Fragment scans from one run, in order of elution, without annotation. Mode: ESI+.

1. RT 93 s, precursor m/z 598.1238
strong (>30%): 139.0387 257.0470 311.0530 449.0822
medium (5-30%): 127.0344 163.0429 275.0535 287.0535 289.0661 313.0707 323.0548 357.0260 446.0672 450.0789

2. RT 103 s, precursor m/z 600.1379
strong (>30%): 139.0392 313.0698
medium (5-30%): 123.0437 165.0474 236.0367 291.0858 311.0587 314.0764 329.0310 331.0793 347.0415 365.0601 431.0793 449.0847

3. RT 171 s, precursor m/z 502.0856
strong (>30%): 169.0142 275.0557 303.0507 321.0604 353.0505
medium (5-30%): 123.0453 165.0197 179.0358 190.9958 211.0239 247.0626 257.0462 258.0507 269.0186 276.0611 322.0651 343.0424
weak (<5%): 127.0414

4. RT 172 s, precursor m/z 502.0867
strong (>30%): 123.0445 169.0141 275.0570 303.0498 321.0621 353.0508
medium (5-30%): 165.0181 166.9986 179.0345 183.0343 211.0238 247.0588 257.0457 276.0599 322.0643 331.0668 343.0439 499.1340

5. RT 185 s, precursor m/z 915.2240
strong (>30%): 287.0557 449.1090
medium (5-30%): 288.0596 450.1115
weak (<5%): 289.0624 451.1120 471.0935

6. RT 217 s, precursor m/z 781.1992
strong (>30%): 313.0705
medium (5-30%): 314.0754 475.1219
weak (<5%): 287.0549 451.0981 617.1309 620.1549 781.2018

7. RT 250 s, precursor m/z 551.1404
strong (>30%): 153.0191
medium (5-30%): 154.0237 181.0514
weak (<5%): 182.0546 223.0993

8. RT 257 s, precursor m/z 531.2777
strong (>30%): 219.1751
medium (5-30%): 181.0498 220.1786 249.1141 369.1547
weak (<5%): 85.0289 163.1139 207.0644 221.1793 235.0960 237.1837 247.0649 250.1146 291.1213 303.1283 333.1412 351.1338

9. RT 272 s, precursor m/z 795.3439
strong (>30%): 337.1190 339.1343 460.1866 601.2646 763.3178 764.3226
medium (5-30%): 338.1255 340.1384 371.1603 461.1908 478.1973 501.1891 602.2708 640.2490 641.2505 642.2615 672.2776 795.3417

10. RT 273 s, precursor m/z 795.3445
strong (>30%): 337.1191 339.1348 460.1863 763.3182 764.3210
medium (5-30%): 297.1237 338.1251 340.1377 371.1608 461.1926 478.1972 601.2643 602.2712 640.2524 641.2576 642.2649 765.3241 795.3430

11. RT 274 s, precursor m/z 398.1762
strong (>30%): 181.0501
medium (5-30%): 182.0538 223.0969 297.1263 339.1308 371.1659
weak (<5%): 233.0430 235.0960

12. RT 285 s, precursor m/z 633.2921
strong (>30%): 303.0508 337.1176 339.1349 371.1605 510.2240
medium (5-30%): 121.1027 304.0517 338.1270 340.1411 369.1454 370.1528 458.1721 459.1824 460.1892 478.1972 479.2034 511.2246 601.2624

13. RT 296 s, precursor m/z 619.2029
strong (>30%): 477.9887 540.0069 558.0167
medium (5-30%): 175.0388 207.0656 208.0696 289.9431 331.9557 351.9610 353.9584 393.9716 413.9767 415.9735 455.9886 457.9836 475.9967 541.0112
weak (<5%): 291.9381

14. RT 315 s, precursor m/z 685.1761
strong (>30%): 287.0554 341.1034
medium (5-30%): 342.1066 523.1241 524.1266
weak (<5%): 223.0944 288.0581 299.0566 343.1041 685.1746

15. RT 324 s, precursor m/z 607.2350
strong (>30%): 181.0508 223.0970
medium (5-30%): 182.0541 224.0985 291.1238 357.1312
weak (<5%): 261.1130 265.1429 358.1419 399.1414

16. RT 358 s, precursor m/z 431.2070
strong (>30%): 195.0298
medium (5-30%): 189.1667 196.0336 237.0770
weak (<5%): 133.0657 133.1038 135.1197 177.1305 181.0539 193.0154 197.0348 223.0616 231.1805 238.0793 413.1947

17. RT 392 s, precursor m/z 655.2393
strong (>30%): 181.0515 223.0976 325.1449
medium (5-30%): 182.0538 221.0809 224.0985 271.0976 272.0963 283.0974 326.1482

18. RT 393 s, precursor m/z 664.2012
strong (>30%): 394.1147 622.0269
medium (5-30%): 302.0664 320.0784 395.1181
weak (<5%): 303.0702 346.0921 352.0733 396.1151 540.0065 623.0326

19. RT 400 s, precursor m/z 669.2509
strong (>30%): 622.0290
medium (5-30%): 181.0519 237.1102 400.1072 540.0111 623.0294
weak (<5%): 271.0968 339.1602 396.1165 477.9888 624.0428

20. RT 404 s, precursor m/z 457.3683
strong (>30%): 195.0297 237.0767
medium (5-30%): 196.0318 223.1010 237.1120 238.0748

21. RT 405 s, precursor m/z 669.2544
strong (>30%): 181.0500 622.0284
medium (5-30%): 182.0530 237.1126 238.1147 271.0983 283.0954 339.1591 623.0304
weak (<5%): 272.0982 340.1649 540.0126 624.0346

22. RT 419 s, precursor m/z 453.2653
strong (>30%): 195.0291
medium (5-30%): 147.1176 189.1612 196.0355 203.1755 219.1777 233.0450 237.0749 313.2765
weak (<5%): 145.1011 251.0954

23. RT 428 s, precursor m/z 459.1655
strong (>30%): 205.0871 223.0968
medium (5-30%): 181.0452 195.0294 206.0900 224.1026 237.1107
weak (<5%): 165.0924 457.2286

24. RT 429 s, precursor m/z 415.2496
strong (>30%): 153.0565 195.0301 219.1011 237.1131
medium (5-30%): 123.0821 177.0563 177.0942 191.1092 220.1043 221.1097 237.0758 238.1151 331.1909

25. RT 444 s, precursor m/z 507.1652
strong (>30%): 179.0347 221.0816 271.0973 325.1443
medium (5-30%): 131.0498 167.0337 180.0383 195.0293 197.0468 222.0852 237.0780 272.1010 283.0977 284.1003 326.1478
weak (<5%): 196.0333 273.1016 327.1513

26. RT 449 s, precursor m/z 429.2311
strong (>30%): 195.0301
medium (5-30%): 165.0916 167.0340 196.0318 205.0853 206.0915 223.0950 224.1027
weak (<5%): 179.1445

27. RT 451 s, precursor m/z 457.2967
strong (>30%): 195.0312 219.1022 237.1129
medium (5-30%): 149.1313 177.0538 223.0975 237.0791 238.1114
weak (<5%): 205.0834

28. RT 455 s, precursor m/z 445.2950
strong (>30%): 205.0870 223.0973
medium (5-30%): 206.0887 224.1018
weak (<5%): 149.1333

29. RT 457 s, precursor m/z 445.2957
strong (>30%): 205.0872 223.0973
medium (5-30%): 206.0909 224.0993
weak (<5%): 149.1323 177.0905 225.1021

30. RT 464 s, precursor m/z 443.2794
strong (>30%): 205.0870 219.1024 223.0972 237.1126
medium (5-30%): 238.1146
weak (<5%): 177.0559 177.0920 181.0499 195.0297 196.0334 206.0917 220.1041 221.1087 224.1012 239.1205

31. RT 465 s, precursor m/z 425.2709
strong (>30%): 205.0874 223.0976
medium (5-30%): 195.0299 206.0944 224.0999
weak (<5%): 117.0722 147.1152 203.0526 365.1087

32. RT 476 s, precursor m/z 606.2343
strong (>30%): 336.1451
medium (5-30%): 290.1420 294.0975 337.1470
weak (<5%): 365.1059

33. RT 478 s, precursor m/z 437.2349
strong (>30%): 195.0296 237.0754
medium (5-30%): 193.0154 219.1010 237.1119
weak (<5%): 121.1005 145.1007 149.1345 177.0562 191.1041 196.0295 203.1808

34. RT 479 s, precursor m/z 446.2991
strong (>30%): 205.0866 223.0970
medium (5-30%): 224.1006
weak (<5%): 195.0301 206.0912 427.2826

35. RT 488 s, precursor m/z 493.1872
strong (>30%): 205.0867 223.0973 271.0965
medium (5-30%): 179.0349 206.0902 224.1018 272.0999 283.0977
weak (<5%): 167.0285 177.0889 207.0911 271.0540 273.1052

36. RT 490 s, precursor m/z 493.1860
strong (>30%): 205.0868 223.0977 271.0965
medium (5-30%): 206.0894 224.1008 272.1022 283.0974
weak (<5%): 131.0500 167.0327 177.0937 179.0336

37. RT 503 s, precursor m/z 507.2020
strong (>30%): 219.1029 237.1130 271.0974
medium (5-30%): 220.1033 238.1158 272.1013 283.0963
weak (<5%): 177.0567 177.0944 179.0375

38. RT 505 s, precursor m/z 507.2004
strong (>30%): 219.1022 237.1130 271.0975
medium (5-30%): 179.0354 220.1071 238.1171 272.0990 283.0966
weak (<5%): 131.0507 167.0338 177.0532 177.0942

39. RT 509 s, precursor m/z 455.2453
strong (>30%): 195.0309
medium (5-30%): 196.0321 237.0760 237.1113
weak (<5%): 205.1983 219.1034 251.1031 455.2493

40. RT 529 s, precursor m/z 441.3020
strong (>30%): 195.0285 219.1017 237.1124
medium (5-30%): 177.0557 196.0355 203.1814 220.1058 237.0777 238.1184
weak (<5%): 107.0860 109.1033 119.0845 133.1024 147.1137 150.1375 191.1802 217.1928

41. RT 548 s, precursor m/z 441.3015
strong (>30%): 195.0302 219.1027 237.1125
medium (5-30%): 177.0530 220.1079 237.0777 238.1139
weak (<5%): 135.1140 145.0996 147.1156 149.1347 161.1313 177.0933 196.0362

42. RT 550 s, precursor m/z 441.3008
strong (>30%): 195.0294 219.1024 237.1126
medium (5-30%): 177.0563 181.0521 196.0317 220.1066 237.0812 238.1162
weak (<5%): 109.1019 149.1353 163.1499 177.0941 207.0289 238.0850 247.0611

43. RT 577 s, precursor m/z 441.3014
strong (>30%): 219.1018 237.1133
medium (5-30%): 177.0550 195.0302 220.1049 238.1151
weak (<5%): 177.0908 181.0487 201.0935

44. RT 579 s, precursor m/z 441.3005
strong (>30%): 219.1024 237.1133
medium (5-30%): 220.1086 238.1177
weak (<5%): 177.0574 177.0913 195.0289

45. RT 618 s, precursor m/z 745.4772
strong (>30%): 148.9979 619.4693 620.4725 745.4755
medium (5-30%): 184.0744 465.2364 467.2564 597.4874 598.4942 599.4965 601.5162 621.4807
weak (<5%): 109.1020 167.0079 263.2396 602.5212 623.5059 637.4852

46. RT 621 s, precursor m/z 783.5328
strong (>30%): 184.0737 597.4883 598.4907
medium (5-30%): 263.2373 599.4972 601.5163
weak (<5%): 95.0867 183.0397 261.2217 335.2616 337.2737 600.5010

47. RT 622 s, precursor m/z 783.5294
strong (>30%): 184.0746 597.4886 598.4896
medium (5-30%): 337.2740 599.4982
weak (<5%): 123.1170 135.1174 183.0433 261.2188 263.2401 335.2586 601.5149

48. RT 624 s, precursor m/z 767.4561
strong (>30%): 597.4885 767.4592
medium (5-30%): 127.0175 263.2373 323.1931 325.2060 335.2606 487.2182 489.2343 598.4893
weak (<5%): 170.9820 183.0457 337.2740 465.2430 467.2508 490.2368 599.4982

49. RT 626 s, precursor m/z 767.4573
strong (>30%): 597.4891 767.4572
medium (5-30%): 487.2231 489.2400 598.4898
weak (<5%): 170.9821 261.2206 323.1973 324.2003 325.2102 335.2612 337.2800 465.2319 467.2469 488.2216

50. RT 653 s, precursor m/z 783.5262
strong (>30%): 597.4898 598.4907
medium (5-30%): 183.0424 184.0772 261.2257 263.2352 337.2717 599.4950
weak (<5%): 95.0881 121.1013 133.1032 243.2115 335.2607 600.5036 601.5353 602.5281

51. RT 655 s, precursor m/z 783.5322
strong (>30%): 597.4880 598.4929
medium (5-30%): 183.0397 184.0756 337.2729 599.4977 601.5209
weak (<5%): 121.1022 133.0999 149.1338 263.2375 317.2493 335.2611 337.1636 600.5067

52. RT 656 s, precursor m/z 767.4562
strong (>30%): 597.4880 767.4592
medium (5-30%): 183.0452 323.1985 489.2370 598.4911
weak (<5%): 170.9766 261.2201 325.2142 337.2762 465.2320 487.2159 599.4899

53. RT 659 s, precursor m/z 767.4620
strong (>30%): 767.4613
medium (5-30%): 170.9799 323.1951 489.2377 597.4904 598.4949 599.4961
weak (<5%): 325.2107 765.4451

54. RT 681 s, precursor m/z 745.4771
strong (>30%): 148.9979 619.4717 745.4752
medium (5-30%): 263.2355 301.2144 465.2347 467.2598 468.2596 597.4886 598.4885 601.5197 620.4780 621.4796 622.4944 623.5029 743.4511
weak (<5%): 167.0086 599.5175

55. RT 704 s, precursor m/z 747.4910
strong (>30%): 148.9982 621.4872 745.4738 747.4913
medium (5-30%): 167.0068 465.2446 467.2564 597.4865 599.5034 600.5041 601.5117 619.4628 620.4774 622.4937 623.5047 624.5043
weak (<5%): 95.0862 485.2638

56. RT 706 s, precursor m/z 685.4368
strong (>30%): 685.4360
weak (<5%): 683.4389

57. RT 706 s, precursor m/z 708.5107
strong (>30%): 495.2656 551.3281 552.3313 607.3923 608.3979 663.4539 664.4575
medium (5-30%): 148.9982 439.2086 496.2695 553.3343 609.3956 665.4595
weak (<5%): 497.2760 581.4594 664.3390 666.4609 708.5128

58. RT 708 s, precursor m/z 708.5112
strong (>30%): 495.2675 551.3293 552.3328 607.3918 608.3917 663.4554 664.4548
medium (5-30%): 148.9972 439.1997 496.2726 553.3374 609.4003 665.4615
weak (<5%): 440.2047 497.2829 581.4499 686.7844 708.5083

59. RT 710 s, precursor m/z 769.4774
strong (>30%): 769.4737
medium (5-30%): 325.2132 467.2520 489.2363 490.2419 599.5004 767.4523
weak (<5%): 170.9784 326.2176 600.5065

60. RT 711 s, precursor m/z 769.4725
strong (>30%): 769.4770
medium (5-30%): 325.2120 467.2530 489.2351 490.2452 599.5066 767.4642
weak (<5%): 170.9815 326.2177 468.2608 600.5089

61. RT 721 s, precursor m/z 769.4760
strong (>30%): 769.4763
medium (5-30%): 325.2118 467.2536 489.2381
weak (<5%): 170.9809 195.0050 326.2115 465.2399 468.2551 487.2316 490.2414 599.5000 600.5029 767.4614

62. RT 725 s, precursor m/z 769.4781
strong (>30%): 769.4773
medium (5-30%): 325.2118 467.2549 489.2354 599.5045
weak (<5%): 170.9797 183.0453 263.2303 326.2148 337.2718 433.2148 468.2595 489.1693 490.2395 600.5115 767.4644

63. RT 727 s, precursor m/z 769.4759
strong (>30%): 769.4742
medium (5-30%): 325.2118 467.2526 489.2369 490.2424 599.5035
weak (<5%): 170.9799 326.2175 433.2106 468.2625 600.5042 767.4629

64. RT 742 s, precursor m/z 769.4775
strong (>30%): 769.4769
medium (5-30%): 325.2122 467.2563 489.2346
weak (<5%): 170.9799 326.2174 487.2249 490.2370 599.5030 600.5129 767.0526 767.4550

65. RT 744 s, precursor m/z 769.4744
strong (>30%): 769.4759
medium (5-30%): 325.2111 467.2549 489.2329 599.5022
weak (<5%): 170.9808 326.2142 433.2111 468.2610 490.2386 510.5321 600.5087 601.5146 767.4614

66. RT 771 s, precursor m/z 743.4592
strong (>30%): 148.9982 599.5001 621.4852 743.4603
medium (5-30%): 167.0096 170.9804 263.2356 467.2550 485.2542 600.5051 619.4709 622.4855 639.4969
weak (<5%): 95.0846 109.1018 468.2570 487.2202 488.2217

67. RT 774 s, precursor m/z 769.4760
strong (>30%): 769.4761
medium (5-30%): 325.2131 467.2570 489.2386
weak (<5%): 170.9792 326.2139 468.2543 487.2163 490.2362 599.5013 600.5071 767.4539

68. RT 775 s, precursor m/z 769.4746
strong (>30%): 769.4759
medium (5-30%): 325.2128 467.2504 489.2367
weak (<5%): 170.9806 326.2190 468.2533 490.2368 491.2476 599.4956 767.4647

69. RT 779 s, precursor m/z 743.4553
strong (>30%): 148.9979 599.5052 621.4852 743.4594
medium (5-30%): 263.2385 301.2126 323.1956 465.2394 467.2557 487.2228 600.5087 622.4880
weak (<5%): 107.0865 121.1036 123.1154 167.0096 245.2296 443.2610

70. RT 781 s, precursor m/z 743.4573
strong (>30%): 148.9978 599.5043 621.4877 743.4618
medium (5-30%): 109.1026 135.1180 167.0087 170.9818 263.2355 465.2398 467.2522 487.2182 600.5113 619.4677 622.4881
weak (<5%): 301.2167 466.2362 597.4890

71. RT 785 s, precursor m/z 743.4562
strong (>30%): 148.9979 599.5031 621.4853 743.4612
medium (5-30%): 263.2374 301.2079 465.2376 467.2513 487.2242 600.5081 619.4721 622.4872 639.5023
weak (<5%): 109.1017 123.1161 337.2733 485.2557 601.5146

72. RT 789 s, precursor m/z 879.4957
strong (>30%): 286.9912 879.4960
medium (5-30%): 287.9927 305.0011
weak (<5%): 216.9240 226.9515 268.9840 283.0195 288.9973 437.2033 461.2032 623.2575 717.4427 743.4685

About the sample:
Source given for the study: food metagenome
Instrument: maXis
Study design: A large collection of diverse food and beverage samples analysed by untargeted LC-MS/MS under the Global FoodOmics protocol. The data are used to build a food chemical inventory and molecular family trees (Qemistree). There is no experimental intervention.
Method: dilution 1x
Material: strawberry guava
Data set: GFOP - subsets - Qemistree
